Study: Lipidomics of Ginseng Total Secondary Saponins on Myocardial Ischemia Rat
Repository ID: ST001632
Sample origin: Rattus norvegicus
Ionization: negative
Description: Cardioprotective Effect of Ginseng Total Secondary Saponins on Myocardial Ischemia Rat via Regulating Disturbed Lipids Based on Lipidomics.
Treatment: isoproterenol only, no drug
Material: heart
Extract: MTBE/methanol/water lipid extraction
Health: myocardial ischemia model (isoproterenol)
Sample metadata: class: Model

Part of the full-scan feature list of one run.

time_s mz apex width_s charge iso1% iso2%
448 656.317 7.7e4 6 1 29 -
448 1155.663 3.4e4 4 1 72 -
448 596.298 1.7e4 6 1 30 -
449 588.329 2.1e6 5 1 29 4
449 1131.662 1.2e5 7 1 62 27
449 1091.610 1.6e4 8 1 57 -
450 528.309 2.9e4 7 1 31 -
451 1067.609 2.9e5 5 1 60 18
451 592.264 7.8e4 6 1 27 -
451 1135.597 2.3e4 5 1 79 -
452 1049.562 2.7e5 5 1 60 20
452 476.278 4.9e4 7 1 23 -
452 1071.544 2.1e4 5 - - -
452 572.298 1.9e4 6 - - -
453 524.277 1.2e6 6 1 28 3
454 1025.562 2.6e5 8 1 56 -
454 977.563 8.0e4 5 1 46 -
454 1047.544 2.8e4 13 1 51 -
455 507.272 4.9e4 6 1 19 -
456 500.277 2.3e6 4 1 23 2
456 1001.561 5.6e5 6 1 54 18
456 1023.543 5.0e4 5 1 53 23
456 501.273 2.5e4 3 - - -
456 500.781 1.8e4 6 - - -
457 568.265 9.6e4 7 1 27 -
457 571.288 3.7e4 5 - - -
458 1019.609 1.1e5 5 1 52 16
459 564.330 4.3e5 6 1 29 3
459 1043.609 1.5e5 11 1 62 22
459 632.317 2.3e4 6 1 36 -
459 1083.661 1.4e4 3 - - -
459 1111.596 1.4e4 8 1 52 -
460 588.329 8.2e5 6 1 29 4
460 1049.562 1.3e5 5 1 58 19
460 592.264 7.6e4 6 1 29 -
460 1107.662 3.9e4 4 1 56 22
460 656.317 3.8e4 6 1 33 -
460 1131.662 2.2e4 4 1 53 -
460 1135.596 1.2e4 6 1 50 -
461 524.266 1.3e4 7 - - -
461 1071.544 1.3e4 5 - - -
463 614.345 8.3e4 6 1 33 -
463 597.303 3.6e4 7 1 28 -
464 977.563 7.7e4 5 1 56 20
464 500.270 4.0e4 9 1 48 -
464 582.283 1.9e4 6 1 32 -
464 544.265 1.5e4 8 - - -
464 999.544 1.4e4 5 - - -
465 1001.561 4.0e5 5 1 53 16
465 568.265 1.0e5 8 1 30 4
465 476.278 6.4e4 6 1 25 -
465 1023.544 4.6e4 6 1 62 -
465 500.781 1.2e4 4 - - -
466 500.277 1.4e6 5 1 24 2
466 636.251 1.3e4 7 1 36 -
467 526.293 4.2e5 5 1 29 3
467 1027.578 1.1e5 4 1 52 17
468 495.251 8.5e4 4 1 28 -
468 995.610 5.8e4 6 1 56 19
468 522.283 3.0e4 5 1 30 -
468 558.283 2.9e4 6 1 36 -
468 1053.594 2.4e4 5 1 61 -
468 996.536 1.8e4 5 1 52 -
469 1021.626 4.5e4 4 1 60 20
469 563.238 1.3e4 5 1 31 -
470 540.329 9.5e5 6 1 24 2
470 608.317 7.6e4 6 1 28 4
470 1035.662 4.1e4 4 1 51 -
470 990.583 1.6e4 4 1 71 -
472 590.345 5.6e4 6 1 28 3
472 614.345 4.3e4 6 - - -
472 966.583 2.4e4 5 1 51 -
472 942.583 1.9e4 4 1 52 -
472 647.319 1.3e4 6 1 36 -
472 948.536 1.3e4 5 1 49 -
472 972.537 1.3e4 5 1 57 -
473 447.251 4.5e4 6 1 19 -
473 539.238 3.9e4 6 1 25 -
473 919.510 3.4e4 4 1 48 -
473 943.510 2.1e4 4 1 67 -
473 1003.688 1.7e4 8 1 54 15
474 471.251 1.3e5 5 1 30 -
474 597.304 4.4e4 8 1 27 -
475 483.273 2.0e4 8 1 30 -
475 998.553 1.4e4 8 1 61 -
476 526.294 3.2e5 5 1 28 4
476 502.294 1.8e4 5 1 29 -
477 594.281 5.3e4 7 1 31 -
477 853.576 3.6e4 22 1 49 10
477 1053.596 2.1e4 5 1 63 -
479 572.299 4.1e4 7 1 28 -
479 826.558 2.6e4 16 - - -
480 509.289 3.1e4 7 1 22 -
481 614.346 5.4e4 7 1 33 -
481 1004.622 1.3e4 4 1 42 -
482 1035.664 1.7e5 5 1 56 17
482 1103.652 2.8e4 5 1 61 20
482 676.305 2.8e4 8 1 25 -
483 540.330 1.9e6 5 1 26 3
483 608.317 1.7e5 8 1 27 5
483 723.502 1.7e4 34 1 43 -
483 557.320 1.2e4 8 - - -
484 480.310 1.3e4 8 - - -
485 1061.677 6.3e4 5 1 55 18
485 1021.626 3.6e4 6 1 56 19
486 947.610 4.8e4 6 1 50 14
486 594.280 3.0e4 6 1 29 -
487 566.345 1.1e6 8 1 28 3
487 1047.641 3.8e4 6 1 61 18
487 979.579 3.4e4 4 1 50 14
487 572.298 2.1e4 5 1 28 -
488 452.278 8.9e4 7 1 22 -
488 973.626 8.5e4 7 1 54 18
488 905.564 4.8e4 5 1 42 12
488 1087.695 3.5e4 8 1 60 21
488 1041.614 1.8e4 5 1 53 -
488 506.325 1.6e4 7 1 19 -
488 452.272 1.3e4 5 1 20 -
489 634.333 7.2e4 10 1 32 6
489 520.265 1.8e4 7 1 27 -
489 702.320 1.2e4 10 1 34 -
490 509.289 2.2e4 8 1 26 -
490 713.473 2.1e4 52 - - -
492 999.642 1.7e4 19 1 50 18
493 854.580 1.9e4 41 - - -
494 478.294 1.2e5 5 1 26 1
494 546.281 2.7e4 5 1 29 -
494 957.596 1.4e4 5 1 39 -
494 552.310 1.4e4 5 - - -
495 1005.596 1.4e4 5 1 49 -
497 902.553 1.9e4 5 1 49 -
497 684.349 1.6e4 5 1 32 -
497 950.553 1.2e4 4 1 47 -
498 616.361 1.2e5 5 1 31 5
498 423.252 6.7e4 7 1 22 -
498 847.510 3.7e4 4 1 44 -
498 491.239 2.2e4 5 1 25 -
498 994.616 1.6e4 4 1 53 -
499 944.600 6.3e4 5 1 43 16
500 568.352 2.2e4 8 1 11 -
500 1087.696 1.8e4 5 1 55 21
501 952.568 2.4e4 5 1 52 -
503 596.296 1.0e5 7 1 29 3
503 1049.657 5.0e4 5 1 55 18
504 528.309 5.3e5 7 1 32 4
504 1057.625 7.2e4 5 1 61 19
504 1079.608 1.9e4 5 1 51 11
505 1007.610 6.0e4 7 1 56 17
505 526.351 2.8e4 7 1 30 7
505 592.361 2.6e4 8 1 31 -
505 1029.592 1.5e4 7 1 64 -
506 546.281 5.5e4 8 1 27 -
506 957.595 2.9e4 5 1 50 14
506 599.320 2.2e4 8 1 35 -
506 528.301 2.0e4 4 1 32 8
508 478.294 1.3e5 9 1 32 -
508 617.365 1.5e4 5 - - -
512 528.309 5.8e5 5 1 29 4
512 1057.628 5.3e4 5 1 65 -
512 664.284 1.8e4 8 1 32 -
512 1079.610 1.2e4 5 1 80 -
513 978.585 2.2e4 5 1 54 -
514 554.346 5.4e4 5 1 24 -
514 449.268 3.9e4 5 - - -
516 592.362 1.9e4 5 1 27 -
519 599.320 4.0e5 7 1 26 4
519 667.307 5.5e4 8 1 31 8
519 740.492 4.7e4 44 1 35 8
519 853.577 4.2e4 41 - - -
519 735.295 1.4e4 7 1 32 -
520 552.367 1.8e4 8 1 32 -
520 499.284 1.7e4 8 1 30 -
521 466.294 1.7e4 7 1 27 -
524 524.300 1.2e5 8 1 28 3
524 546.282 2.6e4 5 1 19 -
525 592.287 1.4e4 5 - - -
530 554.326 2.2e4 5 1 24 -
539 511.305 1.9e4 7 1 25 -
540 480.310 7.9e4 7 1 21 -
540 548.298 1.9e4 7 1 30 -
543 530.326 1.3e4 5 - - -
545 704.337 3.8e4 8 1 31 -
545 739.532 1.8e4 7 1 46 -
546 568.361 2.9e6 7 1 28 4
546 636.349 2.1e5 7 1 29 4
546 508.341 2.9e4 9 1 27 -
546 1159.716 2.4e4 7 1 60 32
546 723.502 2.2e4 9 1 35 -
547 1091.726 1.8e5 5 1 57 20
547 715.532 5.4e4 5 1 45 10
547 585.352 1.8e4 9 1 24 -
547 714.536 1.5e4 4 1 18 -
549 1071.660 2.7e4 6 1 58 -
550 1003.671 2.0e5 6 1 55 17
553 480.308 1.6e6 5 1 20 2
553 961.624 4.9e5 6 1 48 13
553 983.606 8.8e4 6 1 53 18
553 1051.595 2.1e4 6 1 48 -
553 480.812 1.9e4 5 - - -
553 918.584 1.3e4 5 1 54 -
